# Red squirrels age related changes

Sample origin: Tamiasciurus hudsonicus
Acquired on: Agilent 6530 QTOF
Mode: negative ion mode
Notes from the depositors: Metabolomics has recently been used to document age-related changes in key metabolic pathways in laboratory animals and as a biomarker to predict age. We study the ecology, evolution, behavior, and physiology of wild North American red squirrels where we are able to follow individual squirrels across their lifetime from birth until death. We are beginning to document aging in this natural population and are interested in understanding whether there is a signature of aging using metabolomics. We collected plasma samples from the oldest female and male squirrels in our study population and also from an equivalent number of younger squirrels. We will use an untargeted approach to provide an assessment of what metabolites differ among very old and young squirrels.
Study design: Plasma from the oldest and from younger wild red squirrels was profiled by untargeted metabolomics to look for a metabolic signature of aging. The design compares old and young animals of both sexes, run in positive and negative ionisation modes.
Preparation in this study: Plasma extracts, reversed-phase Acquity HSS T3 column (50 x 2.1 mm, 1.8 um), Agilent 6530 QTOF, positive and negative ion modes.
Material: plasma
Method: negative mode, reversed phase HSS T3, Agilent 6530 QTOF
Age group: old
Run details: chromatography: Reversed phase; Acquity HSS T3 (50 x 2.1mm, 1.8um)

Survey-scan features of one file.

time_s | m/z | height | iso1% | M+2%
1368 | 631.411 | 1.9e3 | - | -
1368 | 477.179 | 1.7e3 | - | -
1368 | 399.326 | 1.3e3 | - | -
1368 | 335.221 | 6.2e3 | - | -
1368 | 674.422 | 4.3e3 | 64 | -
1368 | 408.162 | 4.2e3 | - | -
1368 | 417.141 | 3.3e3 | - | -
1368 | 367.158 | 3.0e3 | 32 | -
1368 | 341.270 | 2.4e3 | - | -
1368 | 313.236 | 2.3e3 | - | -
1369 | 613.520 | 5.5e3 | 43 | -
1369 | 427.164 | 5.1e3 | - | -
1369 | 829.653 | 3.5e3 | 62 | 51
1369 | 419.136 | 2.6e3 | - | -
1369 | 599.508 | 2.5e3 | - | -
1369 | 386.133 | 1.8e3 | - | -
1369 | 396.161 | 1.7e3 | - | -
1369 | 564.327 | 1.3e3 | - | -
1369 | 440.188 | 3.0e3 | 39 | -
1369 | 355.321 | 2.6e3 | - | -
1369 | 380.275 | 1.5e3 | - | -
1369 | 421.325 | 1.4e3 | - | -
1370 | 369.299 | 8.7e3 | 24 | -
1370 | 552.367 | 5.2e3 | - | -
1370 | 532.303 | 3.6e3 | - | -
1370 | 397.226 | 1.7e3 | - | -
1370 | 692.438 | 1.3e3 | - | -
1370 | 467.317 | 8.1e3 | 32 | -
1370 | 540.331 | 2.0e3 | - | -
1370 | 192.928 | 1.8e3 | - | -
1370 | 398.232 | 1.6e3 | - | -
1370 | 327.254 | 1.4e3 | - | -
1370 | 173.960 | 1.3e3 | - | -
1371 | 508.273 | 2.7e3 | - | -
1371 | 494.327 | 2.6e3 | - | -
1371 | 574.343 | 2.4e3 | - | -
1371 | 119.907 | 1.3e3 | - | -
1371 | 283.262 | 1.9e3 | - | -
1372 | 443.164 | 2.0e3 | - | -
1372 | 754.486 | 1.8e3 | - | -
1372 | 382.177 | 1.3e3 | - | -
1373 | 554.383 | 8.1e3 | - | -
1373 | 823.633 | 7.4e3 | 48 | 45
1373 | 418.157 | 6.6e3 | 35 | 40
1373 | 652.403 | 5.7e3 | 67 | -
1373 | 848.655 | 5.4e3 | 65 | 26
1373 | 613.399 | 5.3e3 | 44 | 51
1373 | 416.080 | 5.1e3 | - | -
1373 | 644.410 | 5.1e3 | 60 | -
1373 | 610.393 | 5.0e3 | - | -
1373 | 873.644 | 4.9e3 | 62 | 35
1373 | 442.167 | 4.7e3 | - | -
1373 | 684.443 | 4.4e3 | 58 | 36
1373 | 663.415 | 3.9e3 | 42 | -
1373 | 584.471 | 3.2e3 | - | -
1373 | 764.610 | 3.2e3 | - | -
1373 | 372.144 | 3.2e3 | - | -
1373 | 592.409 | 2.8e3 | - | -
1373 | 637.516 | 2.7e3 | - | -
1373 | 863.578 | 2.5e3 | - | -
1373 | 481.327 | 2.4e3 | 32 | -
1373 | 423.148 | 2.1e3 | - | -
1373 | 593.418 | 2.1e3 | - | -
1373 | 381.107 | 1.9e3 | - | -
1373 | 943.680 | 1.9e3 | - | -
1373 | 431.188 | 1.8e3 | - | -
1373 | 624.432 | 1.6e3 | - | -
1373 | 708.423 | 1.6e3 | - | -
1373 | 612.388 | 1.6e3 | - | -
1373 | 544.352 | 1.5e3 | - | -
1373 | 701.590 | 1.5e3 | - | -
1373 | 660.405 | 1.4e3 | - | -
1373 | 642.410 | 1.4e3 | - | -
1373 | 414.196 | 1.3e3 | - | -
1373 | 630.393 | 1.3e3 | - | -
1373 | 341.225 | 8.6e3 | - | -
1373 | 373.236 | 8.0e3 | - | -
1373 | 811.676 | 6.1e3 | 61 | -
1373 | 418.072 | 5.1e3 | - | -
1373 | 412.126 | 4.6e3 | - | -
1373 | 432.139 | 4.5e3 | - | -
1373 | 400.159 | 4.4e3 | - | -
1373 | 688.435 | 3.9e3 | 59 | -
1373 | 879.663 | 3.7e3 | 60 | -
1373 | 424.149 | 3.6e3 | - | -
1373 | 414.125 | 3.4e3 | - | -
1373 | 611.398 | 3.2e3 | - | -
1373 | 805.657 | 3.0e3 | - | -
1373 | 409.168 | 2.9e3 | - | -
1373 | 591.418 | 2.9e3 | - | -
1373 | 343.223 | 2.9e3 | - | -
1373 | 191.861 | 2.9e3 | - | -
1373 | 722.442 | 2.9e3 | 57 | 57
1373 | 726.401 | 2.8e3 | 69 | 83
1373 | 193.857 | 2.7e3 | - | -
1373 | 534.322 | 2.7e3 | - | -
1373 | 767.440 | 2.7e3 | - | -
1373 | 153.868 | 2.6e3 | - | -
1373 | 947.661 | 2.6e3 | 62 | -
1373 | 132.939 | 2.5e3 | - | -
1373 | 628.394 | 2.4e3 | - | -
1373 | 652.535 | 2.3e3 | 44 | -
1373 | 353.174 | 2.2e3 | - | -
1373 | 891.607 | 2.2e3 | - | -
1373 | 897.649 | 2.2e3 | - | -
1373 | 898.662 | 2.1e3 | - | -
1373 | 450.160 | 2.0e3 | - | -
1373 | 390.131 | 2.0e3 | - | -
1373 | 401.162 | 1.9e3 | - | -
1373 | 769.428 | 1.8e3 | - | -
1373 | 493.333 | 1.7e3 | - | -
1373 | 479.373 | 1.6e3 | - | -
1373 | 485.306 | 1.6e3 | - | -
1373 | 987.695 | 1.6e3 | 62 | -
1373 | 706.412 | 1.5e3 | - | -
1373 | 812.509 | 1.5e3 | - | -
1373 | 744.547 | 1.5e3 | - | -
1373 | 625.432 | 1.4e3 | - | -
1373 | 665.422 | 1.4e3 | - | -
1373 | 941.647 | 1.4e3 | - | -
1373 | 719.446 | 1.4e3 | - | -
1373 | 632.391 | 1.4e3 | - | -
1373 | 777.464 | 1.3e3 | - | -
1373 | 654.391 | 1.3e3 | - | -
1374 | 669.426 | 6.9e3 | 66 | -
1374 | 387.207 | 6.4e3 | 26 | -
1374 | 668.412 | 6.1e3 | - | -
1374 | 101.935 | 5.3e3 | - | -
1374 | 712.435 | 4.5e3 | 59 | -
1374 | 448.151 | 3.2e3 | - | -
1374 | 483.306 | 2.7e3 | - | -
1374 | 449.164 | 2.4e3 | - | -
1374 | 581.367 | 2.0e3 | - | -
1374 | 923.674 | 1.7e3 | - | -
1374 | 515.355 | 1.6e3 | - | -
1374 | 464.182 | 1.6e3 | - | -
1374 | 744.450 | 1.6e3 | - | -
1374 | 599.358 | 5.5e3 | 39 | -
1374 | 459.197 | 3.3e3 | - | -
1374 | 383.107 | 2.5e3 | - | -
1374 | 437.326 | 2.3e3 | - | -
1374 | 737.419 | 2.0e3 | - | -
1374 | 370.182 | 1.9e3 | - | -
1374 | 385.104 | 1.8e3 | - | -
1374 | 681.393 | 1.4e3 | - | -
1375 | 607.390 | 5.0e3 | - | -
1375 | 403.164 | 5.4e3 | 32 | -
1375 | 384.162 | 5.3e3 | - | -
1375 | 405.170 | 3.9e3 | - | -
1375 | 393.135 | 3.7e3 | - | -
1375 | 395.135 | 2.9e3 | - | -
1375 | 453.178 | 2.4e3 | - | -
1375 | 696.441 | 1.3e3 | - | -
1376 | 478.199 | 1.5e3 | - | -
1376 | 403.262 | 1.4e3 | - | -
1376 | 621.426 | 1.6e3 | - | -
1377 | 98.939 | 2.4e3 | - | -
1377 | 475.187 | 1.7e3 | - | -
1377 | 409.121 | 3.7e3 | - | -
1377 | 379.178 | 3.0e3 | - | -
1377 | 409.186 | 2.6e3 | - | -
1377 | 684.422 | 2.4e3 | - | -
1377 | 115.921 | 1.8e3 | - | -
1377 | 716.448 | 1.7e3 | - | -
1377 | 411.344 | 1.6e3 | - | -
1377 | 950.685 | 1.6e3 | - | -
1377 | 380.175 | 1.5e3 | - | -
1377 | 412.203 | 1.4e3 | - | -
1377 | 385.252 | 1.4e3 | - | -
1377 | 733.418 | 1.3e3 | - | -
1378 | 438.141 | 9.1e3 | 31 | 72
1378 | 444.089 | 8.6e3 | - | -
1378 | 444.172 | 8.2e3 | - | -
1378 | 721.460 | 7.0e3 | 41 | -
1378 | 662.425 | 6.8e3 | - | -
1378 | 957.711 | 6.8e3 | 61 | 31
1378 | 458.154 | 6.4e3 | - | -
1378 | 926.703 | 6.4e3 | 78 | 35
1378 | 473.362 | 6.4e3 | 37 | -
1378 | 883.705 | 6.2e3 | 58 | -
1378 | 704.430 | 6.2e3 | 63 | 26
1378 | 407.194 | 5.9e3 | - | -
1378 | 215.033 | 5.7e3 | - | -
1378 | 468.182 | 5.4e3 | 42 | -
1378 | 951.694 | 5.3e3 | 52 | -
1378 | 191.860 | 5.3e3 | - | -
1378 | 663.427 | 5.1e3 | - | -
1378 | 461.314 | 4.7e3 | 34 | -
1378 | 193.857 | 4.4e3 | - | -
1378 | 613.523 | 4.4e3 | 46 | 56
1378 | 398.159 | 4.3e3 | - | -
1378 | 305.179 | 4.2e3 | - | -
1378 | 367.245 | 3.9e3 | - | -
1378 | 179.056 | 3.5e3 | - | -
1378 | 843.638 | 3.3e3 | 64 | -
1378 | 752.407 | 3.3e3 | 60 | 79
1378 | 502.175 | 3.0e3 | 35 | 62
1378 | 416.146 | 2.8e3 | - | -
1378 | 447.346 | 2.7e3 | - | -
1378 | 605.376 | 2.6e3 | 40 | -
1378 | 969.668 | 2.6e3 | 70 | 65
1378 | 589.445 | 2.6e3 | - | -
1378 | 994.714 | 2.5e3 | 76 | 40
1378 | 727.609 | 2.4e3 | - | -
1378 | 940.687 | 2.3e3 | 93 | 49
1378 | 460.154 | 2.3e3 | 33 | -
1378 | 441.250 | 2.1e3 | 47 | -
1378 | 427.176 | 2.1e3 | - | -
1378 | 676.465 | 2.1e3 | - | -
1378 | 899.677 | 2.0e3 | - | -
1378 | 355.268 | 1.9e3 | - | -
1378 | 694.426 | 1.9e3 | 57 | -
1378 | 682.425 | 1.8e3 | 62 | -
1378 | 947.692 | 1.8e3 | 62 | -
1378 | 591.456 | 1.8e3 | 47 | -
1378 | 217.032 | 1.7e3 | - | -
1378 | 448.165 | 1.7e3 | - | -
1378 | 841.617 | 1.6e3 | - | -
1378 | 155.865 | 1.6e3 | - | -
1378 | 195.852 | 1.6e3 | - | -
1378 | 599.174 | 1.6e3 | - | -
1378 | 463.294 | 1.6e3 | - | -
1378 | 495.347 | 1.6e3 | - | -
1378 | 930.694 | 1.5e3 | 84 | -
1378 | 791.490 | 1.5e3 | 68 | -
1378 | 804.597 | 1.5e3 | - | -
1378 | 665.430 | 7.3e3 | 45 | 50
1378 | 643.446 | 5.1e3 | - | -
1378 | 471.349 | 4.4e3 | 37 | -
1378 | 905.829 | 4.4e3 | 57 | -
1378 | 426.172 | 4.3e3 | - | -
1378 | 655.405 | 4.1e3 | 52 | 66
1378 | 669.577 | 4.1e3 | 46 | -
1378 | 644.440 | 4.0e3 | - | -
1378 | 748.451 | 3.5e3 | 55 | 53
1378 | 446.173 | 3.4e3 | - | -
1378 | 446.085 | 3.1e3 | - | -
1378 | 407.122 | 2.9e3 | - | -
1378 | 153.868 | 2.6e3 | - | -
1378 | 781.452 | 2.3e3 | - | -
1378 | 685.420 | 2.0e3 | - | -
1378 | 688.456 | 2.0e3 | - | -
1378 | 686.415 | 1.8e3 | - | -
1378 | 758.458 | 1.8e3 | 69 | -
1378 | 810.439 | 1.7e3 | - | -
1378 | 102.934 | 1.7e3 | - | -
1378 | 681.435 | 1.6e3 | - | -
1378 | 783.446 | 1.5e3 | - | -
1378 | 944.678 | 1.5e3 | - | -
1378 | 949.710 | 1.4e3 | - | -
1378 | 812.465 | 1.4e3 | 70 | -
1378 | 824.410 | 1.3e3 | 72 | -
1378 | 391.462 | 1.3e3 | - | -
1379 | 134.893 | 6.6e3 | - | -
1379 | 832.643 | 5.7e3 | - | -
1379 | 711.453 | 3.4e3 | - | -
1379 | 645.441 | 3.1e3 | - | -
1379 | 128.950 | 3.0e3 | - | -
1379 | 508.339 | 2.7e3 | - | -
1379 | 435.184 | 2.2e3 | - | -
1379 | 998.685 | 1.3e3 | - | -
1379 | 755.523 | 4.3e3 | - | -
1379 | 710.462 | 3.5e3 | - | -
1379 | 809.444 | 1.7e3 | - | -
1380 | 586.364 | 2.5e3 | - | -
1380 | 396.198 | 2.0e3 | - | -
1380 | 485.211 | 2.9e3 | 43 | -
1380 | 479.194 | 2.5e3 | 26 | -
1380 | 599.188 | 1.6e3 | - | -
1381 | 410.177 | 5.8e3 | - | -
1381 | 445.198 | 1.8e3 | - | -
1381 | 585.187 | 1.5e3 | - | -
1381 | 429.181 | 8.4e3 | - | -
1381 | 419.151 | 4.8e3 | - | -
1381 | 431.180 | 3.7e3 | - | -
1382 | 393.290 | 4.6e3 | - | -
1382 | 279.233 | 2.0e3 | - | -
1382 | 523.287 | 1.3e3 | - | -
1383 | 678.455 | 2.9e3 | 64 | -
1383 | 622.414 | 2.8e3 | - | -
1383 | 399.193 | 1.7e3 | - | -
1383 | 369.235 | 1.3e3 | - | -
1383 | 442.203 | 6.5e3 | - | -
1383 | 417.185 | 5.5e3 | - | -
1383 | 615.538 | 4.6e3 | 45 | -
1383 | 398.177 | 3.3e3 | - | -
1383 | 315.253 | 3.2e3 | - | -
1383 | 369.175 | 3.1e3 | - | -
1383 | 666.450 | 3.0e3 | - | -
1383 | 409.148 | 2.8e3 | - | -
1383 | 388.149 | 2.5e3 | - | -
1383 | 405.224 | 2.5e3 | - | -
1383 | 587.191 | 1.5e3 | - | -
1383 | 397.123 | 1.3e3 | - | -
1384 | 443.217 | 2.5e3 | - | -
1384 | 704.467 | 2.2e3 | 61 | -
1384 | 445.181 | 2.5e3 | - | -
1384 | 653.553 | 2.4e3 | - | -
1384 | 893.540 | 1.6e3 | - | -
1385 | 480.218 | 5.0e3 | 46 | -
1385 | 375.251 | 4.9e3 | - | -
1385 | 455.197 | 4.8e3 | 43 | 40
1385 | 436.192 | 2.5e3 | 45 | -
1385 | 343.241 | 2.1e3 | 28 | -
1385 | 447.166 | 1.9e3 | 41 | -
1385 | 426.165 | 1.9e3 | - | -
1385 | 470.189 | 1.5e3 | - | -
1386 | 325.273 | 3.6e3 | - | -
1386 | 832.534 | 2.3e3 | 58 | -
1386 | 148.932 | 1.5e3 | - | -
1386 | 397.331 | 1.3e3 | - | -
1387 | 217.952 | 7.1e3 | - | -
1387 | 173.959 | 2.5e3 | - | -
1387 | 492.354 | 1.9e3 | 53 | -
1387 | 449.315 | 1.4e3 | - | -
1387 | 489.213 | 2.0e3 | - | -
1387 | 194.925 | 1.3e3 | - | -
1388 | 468.218 | 5.8e3 | 50 | 16
1388 | 443.196 | 4.4e3 | 31 | 45
1388 | 363.250 | 4.0e3 | - | -
1388 | 597.357 | 1.9e3 | - | -
1388 | 331.243 | 1.8e3 | - | -
1388 | 395.188 | 1.7e3 | - | -
1388 | 482.201 | 1.6e3 | - | -
1388 | 341.269 | 1.6e3 | - | -
1388 | 458.193 | 1.6e3 | - | -
1388 | 424.196 | 3.2e3 | - | -
1388 | 610.410 | 2.4e3 | 41 | -
1388 | 414.163 | 1.9e3 | - | -
1388 | 435.163 | 1.9e3 | - | -
1388 | 138.895 | 1.7e3 | - | -
1389 | 192.929 | 2.7e3 | - | -
1389 | 495.306 | 1.5e3 | - | -
1389 | 459.328 | 1.7e3 | 49 | -
1389 | 182.900 | 1.4e3 | - | -
1390 | 102.946 | 2.1e3 | - | -
1391 | 163.898 | 4.8e3 | - | -
1391 | 173.925 | 4.2e3 | - | -
1391 | 121.904 | 1.6e3 | - | -
1391 | 433.232 | 1.5e3 | - | -
1391 | 129.936 | 3.8e3 | - | -
1391 | 165.895 | 2.0e3 | - | -
1391 | 159.947 | 1.6e3 | - | -
1391 | 362.945 | 1.4e3 | - | -
1391 | 494.360 | 1.3e3 | - | -
1392 | 587.432 | 4.0e3 | 46 | -
1392 | 624.426 | 1.6e3 | - | -
1392 | 573.449 | 1.5e3 | - | -
1392 | 242.943 | 1.5e3 | - | -
1392 | 561.419 | 1.5e3 | - | -
1392 | 119.036 | 6.4e3 | - | -
1392 | 499.379 | 6.4e3 | 40 | -
1392 | 119.908 | 3.4e3 | - | -
1392 | 501.394 | 2.9e3 | 38 | -
1392 | 481.331 | 2.7e3 | 41 | 47
1392 | 593.475 | 2.2e3 | 38 | -
1392 | 575.465 | 1.7e3 | - | -
1392 | 577.481 | 1.5e3 | - | -
1392 | 142.929 | 1.5e3 | - | -
1392 | 361.167 | 1.4e3 | - | -
1392 | 197.022 | 1.4e3 | - | -
1393 | 601.207 | 3.3e3 | 42 | 24
1393 | 729.624 | 2.4e3 | - | -
1393 | 629.553 | 2.1e3 | - | -
1393 | 744.505 | 1.6e3 | 62 | -
1393 | 445.319 | 1.6e3 | - | -
1393 | 932.750 | 7.5e3 | 69 | 28
1393 | 708.463 | 6.7e3 | 61 | 26
1393 | 470.198 | 6.1e3 | - | -
1393 | 398.214 | 2.6e3 | - | -
1393 | 442.231 | 2.3e3 | - | -
1393 | 132.939 | 2.3e3 | - | -
1393 | 839.470 | 1.6e3 | 80 | 62
1393 | 487.302 | 1.5e3 | - | -
1393 | 555.213 | 1.5e3 | - | -
1393 | 549.197 | 1.5e3 | - | -
1393 | 826.471 | 1.4e3 | - | -
1394 | 446.189 | 8.4e3 | 37 | 36
1394 | 460.171 | 5.0e3 | 36 | 37
1394 | 567.535 | 3.4e3 | - | -
1394 | 947.715 | 2.3e3 | 60 | 49
1394 | 946.715 | 2.0e3 | - | -
1394 | 793.480 | 1.3e3 | - | -
1394 | 907.726 | 6.0e3 | 54 | 52
1394 | 669.461 | 4.9e3 | 40 | 42
1394 | 409.208 | 4.5e3 | - | -
1394 | 895.771 | 4.1e3 | 61 | 19
1394 | 666.453 | 4.0e3 | 63 | -
1394 | 725.492 | 3.9e3 | 48 | -
1394 | 411.136 | 3.6e3 | - | -
1394 | 428.189 | 3.5e3 | - | -
1394 | 659.439 | 3.4e3 | 41 | 79
1394 | 963.755 | 3.2e3 | 57 | -
1394 | 684.457 | 3.2e3 | 54 | 47
1394 | 957.738 | 2.8e3 | 60 | 29
1394 | 440.156 | 2.8e3 | - | -
1394 | 719.474 | 2.7e3 | 49 | -
1394 | 647.476 | 2.7e3 | - | -
1394 | 409.138 | 2.7e3 | - | -
1394 | 381.194 | 2.2e3 | - | -
